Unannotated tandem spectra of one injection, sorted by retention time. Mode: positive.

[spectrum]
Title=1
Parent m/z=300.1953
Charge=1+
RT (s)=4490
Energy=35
146.0702 [7]
148.0074 [93]
171.9690 [13]
174.1063 [8]
184.0486 [14]
188.0421 [26]
202.1629 [16]
240.1622 [19]
258.2547 [20]
259.0541 [13]
272.2400 [78]
281.2494 [10]
282.2098 [100]
286.1504 [6]

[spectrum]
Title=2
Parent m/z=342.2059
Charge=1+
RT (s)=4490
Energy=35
172.0838 [14]
184.0810 [9]
188.0130 [38]
190.1821 [17]
218.1017 [25]
230.1458 [55]
254.1879 [15]
258.2302 [8]
296.2138 [63]
298.3027 [25]
300.1971 [22]
314.2338 [84]
323.2781 [51]
324.2369 [100]

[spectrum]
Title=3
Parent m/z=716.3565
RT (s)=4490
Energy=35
239.1385 [3]
241.2491 [4]
257.0977 [9]
308.2902 [6]
313.2621 [3]
363.4021 [2]
391.2408 [7]
409.2901 [100]
569.4680 [88]
586.6780 [3]
587.4366 [21]
641.4897 [23]
697.6572 [10]
698.4579 [34]

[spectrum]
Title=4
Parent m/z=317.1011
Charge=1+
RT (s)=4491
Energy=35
231.0602 [9]
232.2215 [11]
233.0477 [100]
245.0790 [1]

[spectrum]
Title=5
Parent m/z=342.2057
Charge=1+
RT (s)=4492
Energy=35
172.1365 [17]
188.0995 [43]
190.0316 [16]
218.0944 [21]
230.1026 [65]
254.2645 [13]
272.0620 [10]
282.1660 [10]
296.2544 [71]
298.1926 [27]
300.2342 [19]
314.2877 [86]
323.2546 [68]
324.2638 [100]

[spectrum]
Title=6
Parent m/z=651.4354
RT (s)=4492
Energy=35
271.0670 [33]
425.4091 [7]
433.0782 [3]
439.3738 [2]
479.4708 [1]
519.2086 [22]
549.4985 [1]
601.2939 [15]
619.0275 [1]
633.3995 [100]

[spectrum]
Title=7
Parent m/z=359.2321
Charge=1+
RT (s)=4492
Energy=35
148.0176 [8]
149.0710 [7]
205.0623 [8]
206.0789 [7]
272.2397 [7]
273.2478 [31]
283.2366 [9]
300.1259 [11]
301.2424 [62]
302.2545 [8]
325.3389 [14]
342.3186 [24]
343.2676 [100]
344.2856 [18]

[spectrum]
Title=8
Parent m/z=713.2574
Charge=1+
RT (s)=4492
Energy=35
339.1357 [24]
363.1327 [15]
413.1729 [17]
535.5516 [13]
566.5648 [18]
637.3666 [16]
639.3682 [43]
666.7555 [16]
668.6248 [39]
676.9407 [26]
685.6262 [19]
694.4753 [63]
695.5693 [100]
696.6846 [25]

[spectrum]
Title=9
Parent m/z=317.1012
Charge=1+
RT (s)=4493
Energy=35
231.0719 [11]
232.2188 [11]
233.0506 [100]
249.1338 [1]

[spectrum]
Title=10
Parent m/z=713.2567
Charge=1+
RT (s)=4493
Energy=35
397.4587 [23]
403.3638 [26]
471.6942 [24]
515.5486 [18]
542.5688 [22]
583.5161 [29]
587.1732 [16]
618.0885 [22]
626.4813 [34]
627.7833 [20]
653.7964 [18]
654.9266 [19]
694.8100 [82]
695.5375 [100]

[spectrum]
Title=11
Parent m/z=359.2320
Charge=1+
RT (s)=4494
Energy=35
148.0711 [10]
149.0150 [8]
189.0587 [5]
205.1291 [8]
206.1115 [11]
272.2486 [7]
273.2339 [32]
283.2563 [8]
301.2556 [63]
302.3022 [10]
325.3120 [17]
342.3718 [35]
343.3029 [100]
344.3562 [20]

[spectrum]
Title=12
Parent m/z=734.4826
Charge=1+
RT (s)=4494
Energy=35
378.9515 [30]
391.2162 [23]
541.3688 [22]
555.7694 [100]
615.7877 [21]
653.7117 [23]
663.8950 [21]
675.1317 [21]
689.0889 [24]
699.3943 [49]
703.7208 [31]
716.7308 [31]
717.4909 [43]
718.2715 [31]

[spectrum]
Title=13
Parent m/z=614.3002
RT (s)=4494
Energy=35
303.1136 [25]
311.0808 [32]
359.3588 [41]
411.3972 [28]
425.3516 [24]
434.8126 [51]
454.9859 [29]
539.5914 [25]
554.5188 [36]
568.1085 [39]
578.5381 [26]
595.2927 [65]
596.4164 [100]
597.6325 [83]

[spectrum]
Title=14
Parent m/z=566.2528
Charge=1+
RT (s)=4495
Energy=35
259.2072 [14]
271.0416 [7]
272.1639 [9]
318.2430 [13]
386.4777 [44]
387.4759 [14]
388.3683 [44]
419.1943 [18]
420.3181 [16]
463.2551 [23]
491.2947 [84]
502.2133 [7]
548.2610 [100]
549.3256 [28]

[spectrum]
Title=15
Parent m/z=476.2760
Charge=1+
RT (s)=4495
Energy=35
232.9043 [2]
261.1741 [4]
304.2905 [2]
322.3087 [2]
335.3459 [82]
412.4749 [3]
415.2225 [9]
417.3933 [2]
430.1858 [2]
432.3291 [2]
433.3254 [3]
458.2459 [100]
459.3182 [2]
467.1381 [3]

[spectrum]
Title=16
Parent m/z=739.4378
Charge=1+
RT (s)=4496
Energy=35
381.2961 [78]
382.3152 [100]
383.3324 [26]
405.4572 [6]
483.1776 [8]
594.2916 [7]
611.7472 [5]
641.2064 [5]
667.7254 [6]
681.5626 [8]
705.2711 [7]
722.4326 [10]
723.5367 [32]
724.7368 [6]

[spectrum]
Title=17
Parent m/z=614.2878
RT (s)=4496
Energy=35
425.3863 [29]
427.3157 [25]
439.0420 [28]
455.5032 [32]
526.9026 [25]
549.0862 [22]
568.0567 [33]
568.9705 [31]
578.9021 [21]
582.7055 [59]
595.4069 [100]
596.3324 [71]
597.3228 [27]
605.4368 [25]

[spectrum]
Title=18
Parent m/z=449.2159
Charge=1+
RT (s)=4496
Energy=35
245.2143 [12]
290.3382 [6]
329.2616 [5]
339.2403 [7]
351.2267 [9]
353.1939 [7]
371.1714 [27]
381.2860 [8]
389.2409 [5]
395.2039 [5]
399.2278 [33]
412.4058 [6]
413.2186 [35]
431.2689 [100]

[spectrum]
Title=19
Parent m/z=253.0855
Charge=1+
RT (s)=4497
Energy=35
129.0764 [6]
151.0465 [100]
152.0630 [7]
167.1221 [4]
183.1333 [4]
185.0581 [6]
194.9792 [4]
197.1404 [5]
210.9700 [3]
217.2238 [4]
224.1141 [5]
225.1576 [16]
235.0791 [21]
238.0997 [22]

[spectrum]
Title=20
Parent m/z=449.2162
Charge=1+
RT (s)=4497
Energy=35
245.1910 [11]
329.2615 [7]
339.1674 [7]
351.1398 [5]
353.1529 [9]
363.1909 [5]
370.6541 [7]
371.3436 [23]
381.2265 [9]
389.1493 [5]
399.3355 [35]
412.3959 [5]
413.2781 [21]
431.1486 [100]

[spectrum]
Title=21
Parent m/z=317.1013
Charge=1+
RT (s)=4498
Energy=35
231.0883 [6]
232.0706 [7]
233.0894 [100]
234.0589 [19]

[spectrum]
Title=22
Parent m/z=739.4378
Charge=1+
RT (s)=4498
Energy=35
381.2620 [88]
382.2736 [100]
383.3378 [60]
413.2307 [10]
498.2221 [11]
499.4344 [8]
523.6954 [8]
587.4919 [13]
589.2933 [13]
599.3645 [8]
607.6124 [9]
697.0089 [7]
722.6185 [13]
723.4971 [84]

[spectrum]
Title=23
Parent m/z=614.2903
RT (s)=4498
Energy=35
343.2284 [20]
380.0354 [27]
399.6727 [23]
512.2430 [23]
531.9568 [21]
537.4660 [18]
568.3337 [37]
570.2476 [19]
582.5007 [30]
583.5531 [26]
595.7338 [100]
596.6218 [79]
597.4044 [59]
605.3654 [20]

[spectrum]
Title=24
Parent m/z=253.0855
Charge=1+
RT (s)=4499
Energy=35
108.9952 [3]
129.0511 [17]
140.9858 [4]
151.0041 [100]
151.8818 [8]
167.1289 [7]
179.1173 [4]
193.2235 [4]
195.0369 [5]
197.1095 [9]
217.0909 [8]
225.1191 [15]
235.1664 [20]
238.1695 [21]

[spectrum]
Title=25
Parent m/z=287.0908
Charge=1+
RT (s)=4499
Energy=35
200.9904 [2]
203.0007 [100]

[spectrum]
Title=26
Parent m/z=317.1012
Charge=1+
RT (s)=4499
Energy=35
231.0763 [8]
232.0995 [10]
233.0404 [100]
234.0428 [22]

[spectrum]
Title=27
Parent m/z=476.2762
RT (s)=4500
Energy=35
233.2031 [3]
261.1901 [4]
335.3114 [87]
412.3898 [4]
413.2787 [3]
414.7849 [6]
415.4473 [9]
433.3745 [5]
448.4106 [4]
449.1757 [3]
457.6514 [11]
458.3340 [100]
459.1647 [4]
467.0578 [9]

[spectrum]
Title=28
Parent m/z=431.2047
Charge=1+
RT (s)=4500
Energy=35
199.0562 [10]
241.2432 [10]
325.3207 [16]
327.2578 [10]
335.3294 [10]
353.1874 [48]
369.3268 [11]
371.3105 [44]
373.0658 [13]
381.2914 [47]
385.3523 [16]
395.2261 [17]
399.2650 [11]
413.2761 [100]

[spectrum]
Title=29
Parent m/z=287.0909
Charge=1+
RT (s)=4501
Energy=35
200.9862 [1]
202.1873 [3]
202.9954 [100]

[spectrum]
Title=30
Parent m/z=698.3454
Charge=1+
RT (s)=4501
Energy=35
223.2329 [3]
274.0379 [16]
308.0040 [5]
391.3182 [73]
407.3647 [5]
425.3195 [25]
441.3813 [5]
448.4801 [3]
551.4167 [100]
569.3593 [42]
623.5213 [17]
654.4898 [3]
679.6699 [3]
680.4572 [9]

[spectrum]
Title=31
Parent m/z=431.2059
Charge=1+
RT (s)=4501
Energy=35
311.2608 [10]
313.3547 [10]
321.3686 [11]
325.3024 [14]
327.2944 [9]
335.1920 [10]
353.1978 [48]
355.2650 [10]
371.2876 [43]
381.2617 [32]
385.1739 [12]
395.2814 [20]
399.1792 [13]
413.3337 [100]

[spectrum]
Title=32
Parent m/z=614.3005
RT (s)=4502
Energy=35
334.1312 [15]
380.3527 [19]
381.0960 [17]
402.3333 [16]
432.1310 [14]
439.4130 [17]
453.2292 [15]
504.5183 [14]
518.6131 [14]
540.8365 [22]
553.4252 [16]
582.4232 [18]
595.6306 [100]
596.5147 [54]

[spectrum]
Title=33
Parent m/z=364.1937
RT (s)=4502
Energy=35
122.0135 [100]
243.1317 [45]
263.0650 [3]
275.2712 [16]
286.3201 [3]
318.3140 [6]
319.2547 [3]
320.3564 [20]
331.3405 [5]
336.2847 [2]
337.3720 [4]
345.2816 [23]
346.3019 [30]
347.2875 [5]

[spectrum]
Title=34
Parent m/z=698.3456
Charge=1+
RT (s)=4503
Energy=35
223.0688 [4]
233.1935 [4]
274.0861 [14]
308.1902 [5]
373.3207 [6]
391.3065 [77]
407.2946 [4]
425.2726 [31]
448.4930 [3]
551.3557 [100]
569.2748 [42]
623.4271 [17]
679.4171 [3]
680.5612 [7]

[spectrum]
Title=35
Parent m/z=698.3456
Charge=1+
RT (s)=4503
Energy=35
274.0511 [21]
308.1087 [9]
391.3612 [83]
392.4155 [26]
425.2692 [29]
426.4012 [12]
551.4258 [100]
552.4243 [43]
569.2863 [56]
570.3962 [16]
623.4092 [23]
624.4384 [7]
680.5246 [9]
681.4926 [7]

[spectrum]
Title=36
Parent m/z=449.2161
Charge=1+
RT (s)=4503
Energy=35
245.1572 [11]
329.1361 [10]
339.1496 [6]
353.3225 [5]
371.1795 [20]
381.2470 [7]
382.2643 [4]
389.2117 [6]
399.2653 [39]
400.3464 [12]
413.1729 [12]
414.3045 [5]
431.2312 [100]
432.2497 [38]

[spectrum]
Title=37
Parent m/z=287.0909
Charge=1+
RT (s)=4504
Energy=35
201.0043 [2]
202.1856 [4]
203.0360 [100]
204.1118 [25]

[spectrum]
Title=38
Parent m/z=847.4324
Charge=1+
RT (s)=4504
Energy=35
381.1965 [100]
488.9129 [23]
560.6531 [27]
582.7161 [37]
717.1697 [23]
720.5582 [38]
735.8674 [87]
755.7594 [21]
763.3167 [19]
787.0660 [33]
787.7316 [40]
817.7646 [28]
828.4702 [45]
829.2781 [36]

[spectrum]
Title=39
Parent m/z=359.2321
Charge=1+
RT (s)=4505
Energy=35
147.9962 [10]
172.0780 [4]
187.9785 [6]
190.1429 [4]
191.1215 [4]
193.0723 [5]
205.0369 [12]
272.2951 [29]
276.2934 [4]
282.2583 [11]
300.2175 [62]
324.2433 [13]
341.2593 [25]
342.2404 [100]

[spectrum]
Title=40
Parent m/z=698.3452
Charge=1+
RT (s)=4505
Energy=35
274.0504 [21]
308.1150 [14]
373.3407 [7]
391.3364 [85]
392.3179 [33]
425.2872 [26]
426.3843 [9]
551.3799 [100]
552.4698 [43]
569.2639 [51]
570.3608 [18]
623.4628 [14]
680.4297 [11]
681.5130 [6]

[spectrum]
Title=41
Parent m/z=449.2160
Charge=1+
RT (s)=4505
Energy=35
245.2191 [10]
329.2462 [8]
339.1774 [5]
353.2316 [4]
371.1478 [15]
372.2762 [7]
381.2256 [9]
389.2075 [7]
399.2516 [34]
400.2688 [11]
413.2442 [11]
414.3694 [4]
431.2458 [100]
432.2357 [34]

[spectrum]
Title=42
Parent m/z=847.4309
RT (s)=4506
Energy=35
381.3497 [100]
473.6624 [12]
489.2869 [16]
498.5007 [19]
499.7056 [22]
518.9796 [13]
606.5563 [16]
668.2355 [15]
756.7697 [16]
786.4601 [12]
804.6578 [19]
828.4012 [80]
829.2596 [23]
829.8973 [22]

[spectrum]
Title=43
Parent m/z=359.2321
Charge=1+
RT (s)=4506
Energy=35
148.0756 [9]
172.0947 [4]
188.0627 [6]
193.0909 [6]
205.0379 [13]
272.1712 [31]
276.2971 [4]
282.1943 [10]
296.2510 [4]
300.2011 [65]
314.3353 [5]
324.3025 [11]
341.3813 [34]
342.2986 [100]

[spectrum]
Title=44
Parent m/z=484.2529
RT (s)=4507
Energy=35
317.3807 [7]
330.1035 [7]
341.4046 [10]
420.3896 [11]
437.9439 [6]
441.3444 [8]
442.4711 [6]
443.1203 [7]
448.2166 [10]
449.1588 [24]
465.2152 [23]
466.3268 [100]
467.2366 [26]
475.2959 [8]

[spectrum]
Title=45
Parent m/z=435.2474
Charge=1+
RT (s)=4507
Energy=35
254.1568 [7]
289.2034 [3]
292.1890 [3]
306.2660 [7]
322.2136 [3]
339.2994 [4]
348.3229 [4]
365.3231 [3]
375.4098 [2]
386.3851 [5]
390.3503 [5]
403.2578 [100]
417.3224 [11]
418.2991 [4]

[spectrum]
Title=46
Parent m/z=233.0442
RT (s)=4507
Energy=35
172.9897 [100]
176.9807 [1]
189.0402 [4]
191.1179 [2]
205.0191 [16]
212.1536 [3]
215.0494 [2]
217.9872 [86]

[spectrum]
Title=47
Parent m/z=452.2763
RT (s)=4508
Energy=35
306.2352 [3]
309.1616 [1]
311.3531 [100]
373.1732 [1]
391.2480 [1]
401.3524 [3]
418.3300 [3]
419.2867 [4]
420.3983 [1]
433.2535 [9]
434.2982 [12]
435.2620 [1]

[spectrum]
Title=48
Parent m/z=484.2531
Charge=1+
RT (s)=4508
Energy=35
227.2533 [11]
341.3615 [10]
357.4052 [7]
398.2753 [7]
401.1059 [6]
402.4948 [7]
431.4078 [16]
437.3905 [7]
443.1101 [23]
449.4430 [28]
456.3416 [7]
466.3596 [100]
467.2514 [19]
475.6590 [11]

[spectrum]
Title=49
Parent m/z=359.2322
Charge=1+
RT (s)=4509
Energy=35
148.0401 [15]
171.9695 [6]
188.1077 [6]
205.1679 [13]
272.2040 [38]
273.2267 [8]
282.1968 [12]
300.2163 [68]
301.1950 [15]
314.2557 [6]
324.2159 [14]
341.3095 [26]
342.2838 [100]
343.2703 [25]

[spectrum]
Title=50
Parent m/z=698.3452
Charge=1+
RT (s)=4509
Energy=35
274.0520 [17]
391.3495 [47]
392.3274 [66]
393.4405 [10]
425.3640 [12]
426.2978 [28]
551.6336 [31]
552.4621 [100]
553.4203 [29]
569.5400 [12]
570.3188 [45]
571.2859 [12]
624.4153 [15]
681.5068 [13]

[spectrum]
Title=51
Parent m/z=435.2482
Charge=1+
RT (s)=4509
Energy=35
254.1335 [8]
265.1660 [3]
289.2006 [3]
292.2729 [3]
306.2114 [7]
322.2419 [2]
339.3571 [5]
348.2862 [4]
365.2929 [3]
386.2879 [6]
390.3252 [5]
403.2677 [100]
417.2725 [11]
418.2462 [5]

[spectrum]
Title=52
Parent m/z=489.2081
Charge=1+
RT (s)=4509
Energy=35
335.2216 [4]
339.3682 [2]
351.2412 [5]
367.2159 [1]
369.2645 [8]
373.0335 [1]
395.2738 [2]
399.1994 [10]
429.2995 [56]
430.2328 [2]
444.3908 [7]
445.4550 [3]
471.2670 [100]
479.4091 [3]

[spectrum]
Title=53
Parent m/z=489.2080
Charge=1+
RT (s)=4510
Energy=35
323.0898 [2]
335.2249 [5]
351.1830 [5]
353.2001 [2]
369.2934 [9]
373.3891 [3]
399.3601 [9]
429.2905 [60]
430.0974 [2]
444.3941 [8]
445.3232 [4]
470.2646 [3]
471.2955 [100]
479.2982 [2]

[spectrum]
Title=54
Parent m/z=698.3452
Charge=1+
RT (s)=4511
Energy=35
274.0695 [16]
391.3329 [41]
392.3172 [76]
393.3317 [10]
425.3167 [12]
426.2993 [25]
551.5323 [22]
552.4213 [100]
553.4067 [27]
569.4391 [16]
570.2964 [45]
571.4039 [9]
624.3494 [21]
681.4340 [9]

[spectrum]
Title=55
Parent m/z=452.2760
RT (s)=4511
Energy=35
306.2906 [4]
311.2722 [100]
331.2990 [1]
373.3250 [2]
401.2653 [2]
415.1921 [2]
418.2360 [2]
419.3358 [3]
420.3839 [1]
433.2338 [13]
434.2614 [12]

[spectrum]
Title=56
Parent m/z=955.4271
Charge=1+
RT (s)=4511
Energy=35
647.4341 [42]
690.6648 [35]
713.4703 [39]
722.3917 [69]
789.4395 [36]
807.6872 [35]
809.6021 [36]
825.4684 [86]
874.2266 [26]
910.9857 [25]
924.1630 [36]
936.0522 [100]
937.4124 [80]
938.0748 [53]

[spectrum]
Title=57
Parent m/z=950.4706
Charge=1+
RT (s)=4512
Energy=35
544.6650 [34]
587.5784 [30]
634.0554 [48]
688.2191 [38]
700.3442 [100]
787.5005 [66]
818.4703 [98]
829.4263 [39]
871.7570 [54]
881.3131 [40]
905.5355 [71]
918.8236 [72]
931.6295 [44]
932.5364 [43]

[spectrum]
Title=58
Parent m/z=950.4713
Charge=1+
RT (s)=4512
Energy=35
582.3460 [44]
632.9816 [40]
634.3892 [41]
641.2040 [48]
642.6531 [58]
717.3712 [39]
776.8419 [41]
820.5605 [65]
863.5466 [46]
865.9838 [64]
875.7733 [39]
887.7711 [100]
906.4993 [77]
932.3008 [72]

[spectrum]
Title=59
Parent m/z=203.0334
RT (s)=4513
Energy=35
103.0283 [1]
131.0428 [19]
147.0036 [41]
159.0385 [100]
175.0068 [24]
185.0202 [2]

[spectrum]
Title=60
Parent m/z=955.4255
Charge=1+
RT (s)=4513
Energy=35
489.3033 [74]
647.9099 [39]
713.3499 [39]
720.4318 [27]
722.3134 [71]
778.2231 [32]
790.3738 [30]
807.4803 [53]
811.9659 [43]
825.5523 [85]
826.4764 [57]
879.7060 [28]
936.3823 [100]
937.2414 [35]

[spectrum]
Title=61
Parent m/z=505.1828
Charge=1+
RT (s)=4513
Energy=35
287.1684 [12]
312.3516 [15]
341.1092 [11]
358.1388 [20]
426.9682 [21]
441.0738 [16]
444.7627 [10]
447.2992 [10]
455.2964 [11]
459.1711 [14]
486.3860 [100]
487.4533 [92]
490.2169 [10]
496.1559 [10]

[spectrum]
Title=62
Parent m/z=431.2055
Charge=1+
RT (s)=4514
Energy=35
353.3253 [34]
354.1479 [14]
369.2986 [14]
371.2804 [38]
372.3409 [17]
373.2530 [15]
381.2820 [49]
382.3877 [15]
385.3356 [13]
395.2534 [21]
399.3368 [15]
413.2449 [100]
414.2629 [47]
423.2638 [20]

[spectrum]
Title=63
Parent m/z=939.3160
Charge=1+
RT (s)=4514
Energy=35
607.9464 [27]
676.4155 [37]
677.6624 [32]
712.6162 [40]
726.3513 [32]
791.9116 [26]
818.7165 [42]
821.1066 [33]
836.7170 [42]
863.6445 [31]
878.5870 [58]
879.8185 [30]
920.4678 [100]
921.7570 [46]

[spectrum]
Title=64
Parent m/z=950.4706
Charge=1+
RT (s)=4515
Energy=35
361.3482 [21]
442.4447 [38]
500.0948 [27]
598.3950 [47]
709.0372 [27]
716.3969 [26]
738.3539 [45]
807.7820 [41]
873.3669 [29]
889.3362 [29]
897.4380 [32]
905.2474 [28]
932.5203 [100]
933.5827 [92]

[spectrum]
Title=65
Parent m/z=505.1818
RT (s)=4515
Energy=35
219.2242 [8]
313.2664 [10]
358.2556 [8]
396.3669 [10]
430.8219 [12]
445.2690 [17]
459.3557 [14]
460.4361 [9]
461.3878 [8]
472.1960 [8]
473.4143 [7]
486.3965 [100]
487.4215 [77]
495.7931 [14]

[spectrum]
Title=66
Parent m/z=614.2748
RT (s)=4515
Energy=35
456.2722 [41]
467.2438 [39]
470.2576 [77]
471.2307 [100]
471.8933 [79]
480.5274 [67]
485.1629 [85]
539.3139 [53]
569.5587 [29]
573.0574 [48]
581.3058 [24]
595.5892 [85]
596.3874 [81]
597.4622 [24]

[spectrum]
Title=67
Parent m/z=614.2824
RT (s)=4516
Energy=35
403.0916 [12]
456.4799 [21]
467.3099 [30]
470.5596 [96]
471.6851 [100]
480.3544 [14]
481.3052 [13]
485.1757 [49]
539.3287 [17]
553.4441 [12]
572.7849 [15]
595.4799 [40]
596.2765 [61]
597.3384 [14]

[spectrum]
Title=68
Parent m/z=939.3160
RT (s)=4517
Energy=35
676.5407 [52]
774.4068 [38]
801.7213 [41]
809.7033 [100]
820.6091 [49]
821.4202 [40]
863.3422 [68]
878.5625 [62]
879.4977 [38]
895.8332 [69]
902.2242 [49]
920.5448 [81]
921.5380 [60]
929.8495 [39]

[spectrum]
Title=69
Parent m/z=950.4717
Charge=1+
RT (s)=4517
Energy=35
683.3685 [77]
725.4606 [55]
769.6044 [36]
787.5106 [64]
792.7211 [41]
804.5042 [42]
821.1215 [51]
831.2913 [40]
889.9058 [65]
906.6406 [89]
915.0181 [68]
929.2256 [41]
932.8489 [100]
933.9548 [58]

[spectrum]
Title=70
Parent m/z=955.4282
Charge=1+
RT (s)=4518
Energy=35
457.3894 [3]
471.3819 [5]
489.3824 [100]
667.5427 [4]
722.2914 [9]
723.3725 [3]
783.0978 [4]
796.9097 [6]
826.5325 [7]
834.7965 [3]
851.9097 [5]
920.5081 [4]
924.2682 [3]
937.8169 [13]

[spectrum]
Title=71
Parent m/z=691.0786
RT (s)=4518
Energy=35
300.7404 [28]
333.0690 [22]
365.2203 [19]
406.4188 [17]
413.3371 [17]
448.4001 [25]
528.6660 [20]
589.6801 [33]
614.4704 [24]
615.6043 [18]
672.3195 [100]
673.3813 [64]
675.6808 [40]
682.0475 [21]

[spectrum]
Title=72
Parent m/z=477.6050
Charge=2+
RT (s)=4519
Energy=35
287.1288 [12]
334.3559 [25]
335.3222 [11]
404.3595 [35]
417.4062 [9]
446.3663 [8]
450.5401 [8]
456.8610 [43]
459.4239 [32]
460.2768 [11]
468.4691 [100]
469.2620 [11]
678.4979 [9]
825.6124 [8]

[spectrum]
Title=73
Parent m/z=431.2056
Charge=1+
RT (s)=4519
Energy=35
313.3345 [12]
353.2112 [40]
354.1812 [15]
355.3396 [16]
369.3036 [13]
371.2603 [35]
372.3067 [13]
373.3947 [14]
381.2581 [42]
385.2809 [12]
395.2581 [19]
399.2053 [12]
413.2502 [100]
414.2459 [38]

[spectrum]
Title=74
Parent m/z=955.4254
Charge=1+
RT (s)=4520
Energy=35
393.2949 [3]
489.3289 [100]
652.8583 [5]
662.5679 [3]
713.9548 [2]
722.6053 [12]
723.3760 [5]
808.5805 [2]
809.5087 [3]
895.5792 [3]
910.6224 [4]
923.9827 [2]
937.7307 [7]
938.5364 [6]

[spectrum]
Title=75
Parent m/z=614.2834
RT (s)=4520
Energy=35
369.0331 [13]
384.8992 [11]
456.2889 [28]
464.0397 [11]
467.2075 [17]
470.4318 [46]
471.3909 [100]
480.7155 [11]
484.9755 [44]
572.7528 [11]
581.5936 [12]
591.0779 [11]
595.5681 [31]
596.5108 [34]

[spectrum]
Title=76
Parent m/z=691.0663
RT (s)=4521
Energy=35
404.2068 [34]
448.4214 [18]
457.2591 [60]
544.5872 [18]
547.2026 [58]
558.2637 [18]
607.5206 [38]
630.4681 [24]
631.3438 [27]
644.5670 [18]
651.6201 [40]
654.5585 [32]
672.5920 [100]
673.5621 [66]

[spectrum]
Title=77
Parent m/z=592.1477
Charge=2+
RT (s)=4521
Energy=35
287.1950 [2]
306.0599 [1]
448.2926 [2]
449.3378 [100]
457.2399 [3]
458.2067 [25]
459.3109 [9]
460.6782 [3]
461.7095 [1]
462.4149 [1]
469.2995 [3]
469.9413 [2]
527.0654 [1]
611.2276 [1]

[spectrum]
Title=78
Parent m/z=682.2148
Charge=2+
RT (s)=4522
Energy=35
291.3893 [5]
337.2914 [6]
385.2485 [6]
431.1697 [5]
448.7179 [6]
463.6319 [5]
486.2066 [8]
539.1487 [100]
545.4395 [80]
546.4171 [8]
561.2770 [6]
649.0351 [9]
663.4611 [32]
664.6257 [18]

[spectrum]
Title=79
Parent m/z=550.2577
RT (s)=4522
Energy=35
179.0883 [2]
287.0977 [1]
308.0135 [1]
403.2773 [100]
407.1962 [1]
421.0822 [7]
465.4106 [1]
475.3353 [9]
531.4695 [1]
532.4171 [3]

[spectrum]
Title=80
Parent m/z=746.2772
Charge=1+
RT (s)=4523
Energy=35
316.0866 [29]
481.2067 [42]
538.5095 [25]
571.7733 [23]
584.7699 [29]
647.7595 [27]
705.5070 [27]
709.7097 [31]
713.5822 [22]
716.9029 [23]
723.7552 [31]
727.4880 [100]
728.6183 [95]
729.4510 [24]

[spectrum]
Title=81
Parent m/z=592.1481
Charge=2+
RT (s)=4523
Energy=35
287.2028 [2]
306.0934 [1]
325.1698 [1]
407.0404 [2]
448.5735 [3]
449.3215 [100]
457.2463 [3]
458.1587 [15]
459.0277 [7]
459.9230 [4]
461.1250 [2]
469.5098 [5]
573.4868 [1]
611.3506 [1]

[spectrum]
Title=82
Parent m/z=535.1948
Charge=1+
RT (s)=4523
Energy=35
163.1459 [48]
177.1300 [54]
373.1370 [100]
390.9370 [27]
392.1172 [68]
405.0623 [42]
460.3887 [21]
471.0063 [45]
475.4333 [19]
477.3006 [24]
479.5594 [19]
489.1539 [57]
516.3653 [57]
517.4103 [83]

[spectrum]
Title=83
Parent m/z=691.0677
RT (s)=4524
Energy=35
316.2829 [21]
403.9544 [30]
457.2006 [25]
464.3839 [21]
472.5682 [31]
532.0121 [22]
553.4932 [34]
559.6221 [33]
607.5761 [28]
619.4984 [38]
646.4996 [33]
647.6111 [34]
672.4765 [100]
673.5532 [43]

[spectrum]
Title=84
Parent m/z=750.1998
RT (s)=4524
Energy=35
371.1720 [8]
409.3416 [15]
492.3690 [14]
554.4617 [8]
587.2473 [100]
588.3461 [43]
603.5707 [18]
674.4487 [9]
703.3578 [8]
705.7300 [9]
706.7202 [7]
714.5609 [10]
731.5241 [33]
732.4942 [29]

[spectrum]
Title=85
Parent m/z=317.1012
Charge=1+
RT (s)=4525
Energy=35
231.0607 [10]
232.2357 [11]
233.0545 [100]

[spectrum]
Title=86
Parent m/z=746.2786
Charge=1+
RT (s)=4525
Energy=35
381.4229 [23]
434.7751 [25]
483.5023 [23]
504.4702 [34]
551.5715 [33]
602.1345 [25]
626.3678 [23]
649.3761 [30]
680.9505 [29]
696.6277 [28]
713.4876 [24]
727.3858 [100]
728.2028 [61]
729.1703 [27]

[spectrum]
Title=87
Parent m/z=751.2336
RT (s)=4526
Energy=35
291.2355 [2]
321.1017 [1]
395.2670 [6]
557.2376 [100]
588.3616 [2]
707.4356 [37]
732.5535 [1]

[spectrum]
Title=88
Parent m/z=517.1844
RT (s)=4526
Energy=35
161.1045 [3]
176.9628 [64]
199.0305 [6]
239.0789 [3]
271.2288 [3]
291.1528 [41]
323.1624 [63]
355.1487 [15]
393.0464 [3]
453.3213 [3]
485.3612 [100]
498.3972 [4]
499.3769 [8]
507.9728 [3]

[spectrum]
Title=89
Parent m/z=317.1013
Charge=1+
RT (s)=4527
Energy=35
231.0234 [10]
232.2344 [11]
233.0407 [100]

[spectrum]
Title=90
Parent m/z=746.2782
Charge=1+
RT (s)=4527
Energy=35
337.6821 [27]
353.1579 [27]
461.1010 [42]
493.1509 [27]
511.5759 [37]
650.3322 [45]
686.7258 [30]
707.9277 [54]
711.5709 [33]
715.5223 [40]
728.2778 [47]
729.4393 [100]
730.5802 [30]
732.4197 [60]

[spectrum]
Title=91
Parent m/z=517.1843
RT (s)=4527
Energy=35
161.0991 [5]
177.0637 [52]
199.1456 [5]
271.0925 [2]
291.1287 [42]
295.1269 [4]
321.1257 [2]
323.0881 [71]
354.9998 [14]
393.2314 [5]
453.2177 [3]
485.2361 [100]
498.4550 [4]
499.3873 [7]

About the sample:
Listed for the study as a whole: Petroselinum crispum, blank sample
Acquired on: LTQ-FT (Thermo Fisher Scientific)
Run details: organism: Petroselinum crispum; cultivar: Paramount; treatment: cultivation shelf grown; tissue: root
Title: LC-MS analysis of parsley
Repository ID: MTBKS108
